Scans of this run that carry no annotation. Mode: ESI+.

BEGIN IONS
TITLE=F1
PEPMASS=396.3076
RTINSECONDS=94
396.305 999
355.211 109
338.222 109
295.195 109
84.078 54
END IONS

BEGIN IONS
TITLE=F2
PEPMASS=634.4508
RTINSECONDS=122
634.451 999
634.444 525
572.911 51
572.793 51
570.462 51
568.341 51
560.336 51
546.460 51
528.865 51
528.800 51
512.929 51
505.770 51
487.218 51
467.191 51
448.838 51
416.873 51
411.207 51
323.174 51
133.082 51
END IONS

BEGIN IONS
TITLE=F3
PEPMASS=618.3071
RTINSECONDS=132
618.311 999
558.274 65
558.160 65
556.832 65
542.315 65
542.282 65
501.273 65
474.266 65
473.165 65
413.033 65
411.255 65
301.143 65
END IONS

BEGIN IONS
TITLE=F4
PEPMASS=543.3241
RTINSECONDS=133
543.328 999
543.322 885
483.264 54
481.393 54
456.387 54
455.902 54
439.943 54
421.030 54
385.274 54
117.096 54
104.102 54
END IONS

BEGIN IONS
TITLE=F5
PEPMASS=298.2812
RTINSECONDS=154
298.283 999
298.278 945
282.882 54
282.056 109
281.219 54
281.193 54
280.263 54
280.232 54
266.267 109
266.253 277
256.957 223
248.262 168
248.244 109
240.168 109
59.062 109
END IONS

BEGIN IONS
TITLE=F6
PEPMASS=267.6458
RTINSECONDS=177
192.954 644
184.069 999
81.072 322
END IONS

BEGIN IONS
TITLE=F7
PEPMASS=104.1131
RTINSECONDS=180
104.111 999
86.100 74
76.103 74
62.052 74
61.051 155
60.089 229
60.081 148
END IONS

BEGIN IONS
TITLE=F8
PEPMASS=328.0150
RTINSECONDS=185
328.011 999
311.252 999
311.217 666
311.173 666
283.173 666
279.223 666
251.999 666
174.987 666
98.981 666
END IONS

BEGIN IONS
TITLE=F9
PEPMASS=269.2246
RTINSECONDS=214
269.226 999
251.970 22
251.239 22
251.199 22
251.132 22
233.198 22
233.120 22
227.072 22
227.021 22
214.177 22
213.165 44
213.161 44
211.155 22
211.138 22
210.168 22
199.147 44
189.167 90
189.157 44
161.133 44
157.100 44
104.991 44
95.086 44
END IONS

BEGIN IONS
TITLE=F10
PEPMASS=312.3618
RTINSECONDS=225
312.362 999
295.268 135
295.256 109
263.232 162
245.220 82
END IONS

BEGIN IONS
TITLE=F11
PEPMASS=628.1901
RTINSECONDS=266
628.199 722
628.189 999
628.182 554
445.122 223
371.099 500
371.090 331
355.062 109
223.064 223
223.057 109
END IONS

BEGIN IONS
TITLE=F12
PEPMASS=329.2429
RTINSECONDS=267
329.240 999
253.006 299
253.002 348
252.995 348
252.988 201
251.001 250
176.988 250
174.992 348
98.981 348
END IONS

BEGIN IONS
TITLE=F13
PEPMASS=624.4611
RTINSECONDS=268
624.454 999
565.395 51
560.366 51
541.402 51
536.809 51
294.678 51
END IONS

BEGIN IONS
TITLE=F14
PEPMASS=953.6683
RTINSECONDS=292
953.672 999
953.654 415
894.000 40
892.758 40
892.690 40
892.589 40
891.922 40
891.800 40
727.933 40
723.738 40
END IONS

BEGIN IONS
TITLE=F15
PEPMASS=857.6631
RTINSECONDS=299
857.662 999
855.040 54
839.745 54
816.299 54
814.027 54
813.931 54
813.854 54
813.620 54
812.976 54
798.282 54
794.287 54
764.383 54
735.769 54
712.467 54
707.757 54
691.857 54
681.801 54
681.694 54
603.768 54
END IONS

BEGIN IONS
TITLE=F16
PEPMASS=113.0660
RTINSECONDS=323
113.063 999
96.082 322
84.994 322
84.089 322
72.055 322
70.069 322
69.076 322
69.035 322
END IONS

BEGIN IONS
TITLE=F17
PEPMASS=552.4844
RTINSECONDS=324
552.478 999
535.475 191
535.468 153
535.455 307
535.445 191
535.439 191
535.422 75
END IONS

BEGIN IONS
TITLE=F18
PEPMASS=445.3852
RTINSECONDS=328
445.387 607
429.106 392
429.071 607
341.013 392
59.063 999
END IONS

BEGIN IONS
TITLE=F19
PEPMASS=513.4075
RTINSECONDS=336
513.406 999
504.868 58
453.947 29
451.932 29
431.160 29
430.249 29
428.817 29
388.257 29
384.735 29
85.104 29
59.080 29
END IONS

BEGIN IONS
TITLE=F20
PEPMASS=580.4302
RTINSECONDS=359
580.436 999
580.426 602
520.327 49
493.281 49
476.817 49
432.990 49
419.398 49
302.154 49
301.138 98
259.242 49
227.238 49
194.115 49
184.073 49
178.116 49
60.062 49
END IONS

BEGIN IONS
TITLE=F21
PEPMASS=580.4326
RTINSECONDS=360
580.440 999
580.433 766
520.866 37
497.451 37
494.826 37
184.067 37
END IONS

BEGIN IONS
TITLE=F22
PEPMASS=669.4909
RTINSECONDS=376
669.496 714
669.485 999
634.301 47
611.511 47
610.450 47
610.376 47
607.834 47
607.632 47
607.399 47
74.103 47
59.063 47
END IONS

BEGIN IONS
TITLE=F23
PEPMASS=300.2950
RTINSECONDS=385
300.295 93
283.249 47
283.175 999
283.168 859
214.953 93
177.111 93
153.130 93
133.085 145
133.082 93
END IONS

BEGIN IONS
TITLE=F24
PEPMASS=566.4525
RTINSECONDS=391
566.460 999
566.450 901
501.945 49
481.804 49
479.258 49
465.251 49
463.294 49
462.926 49
462.269 49
449.425 49
418.930 49
416.942 49
378.286 49
335.085 49
126.984 49
59.062 49
END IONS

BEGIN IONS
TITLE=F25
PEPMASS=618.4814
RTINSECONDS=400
618.484 777
618.474 999
575.034 54
574.858 54
560.875 54
556.950 54
556.744 54
530.953 54
525.844 54
523.342 54
514.802 54
514.261 54
512.762 54
512.235 54
492.842 54
489.926 54
452.915 54
414.917 54
408.892 54
END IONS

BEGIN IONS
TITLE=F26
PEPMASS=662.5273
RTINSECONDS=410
662.532 999
662.525 785
662.517 572
618.952 69
602.115 34
588.478 34
558.876 34
524.471 34
519.990 34
184.071 107
184.065 107
103.898 34
END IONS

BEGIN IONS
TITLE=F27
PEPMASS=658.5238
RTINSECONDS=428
658.533 929
658.526 999
658.519 730
641.509 128
641.473 128
497.400 327
497.387 525
497.378 653
497.372 327
497.359 128
495.851 128
180.971 64
END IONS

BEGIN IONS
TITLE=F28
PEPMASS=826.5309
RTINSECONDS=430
826.538 709
826.526 999
804.540 64
643.458 32
END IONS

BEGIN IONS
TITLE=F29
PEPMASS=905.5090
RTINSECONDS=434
905.522 999
905.505 722
902.672 77
END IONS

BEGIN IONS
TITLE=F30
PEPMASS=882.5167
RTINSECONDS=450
882.523 999
882.514 999
879.750 61
283.032 30
END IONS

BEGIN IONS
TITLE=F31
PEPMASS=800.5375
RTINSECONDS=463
800.540 999
800.528 608
782.585 109
414.988 54
END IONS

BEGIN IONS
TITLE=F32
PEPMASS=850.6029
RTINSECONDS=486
850.615 668
850.603 698
792.570 582
792.562 754
792.554 619
792.546 999
792.534 380
792.526 410
792.518 205
792.499 136
END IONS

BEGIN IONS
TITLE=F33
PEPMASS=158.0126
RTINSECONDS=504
158.013 809
116.945 65
98.984 206
98.977 999
98.974 861
97.997 69
54.988 33
END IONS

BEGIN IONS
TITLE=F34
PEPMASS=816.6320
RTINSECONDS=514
816.644 695
816.635 999
816.623 928
758.564 277
758.556 445
END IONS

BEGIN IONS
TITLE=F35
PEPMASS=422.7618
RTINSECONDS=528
422.764 999
422.758 595
405.166 53
368.203 135
368.184 82
367.206 161
367.195 351
367.187 270
367.178 108
END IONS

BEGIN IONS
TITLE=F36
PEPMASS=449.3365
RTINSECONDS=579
449.338 824
449.332 999
59.062 446
END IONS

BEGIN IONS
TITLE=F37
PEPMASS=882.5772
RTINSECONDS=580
882.568 999
824.612 445
824.599 299
END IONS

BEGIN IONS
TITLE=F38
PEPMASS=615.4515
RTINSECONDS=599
615.451 999
615.444 647
606.946 141
END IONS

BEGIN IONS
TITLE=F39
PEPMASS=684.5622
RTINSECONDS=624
684.560 999
667.490 152
667.475 201
667.460 152
667.442 201
END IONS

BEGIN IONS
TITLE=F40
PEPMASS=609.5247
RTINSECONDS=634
609.522 999
592.505 116
592.467 75
574.523 153
574.499 227
574.492 380
574.479 265
574.472 153
338.275 116
312.268 153
312.260 75
311.248 75
END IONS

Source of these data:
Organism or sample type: Homo sapiens
Preparation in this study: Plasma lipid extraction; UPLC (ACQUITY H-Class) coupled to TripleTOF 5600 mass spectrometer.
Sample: material: plasma; clinical group: cervical cancer
Dataset: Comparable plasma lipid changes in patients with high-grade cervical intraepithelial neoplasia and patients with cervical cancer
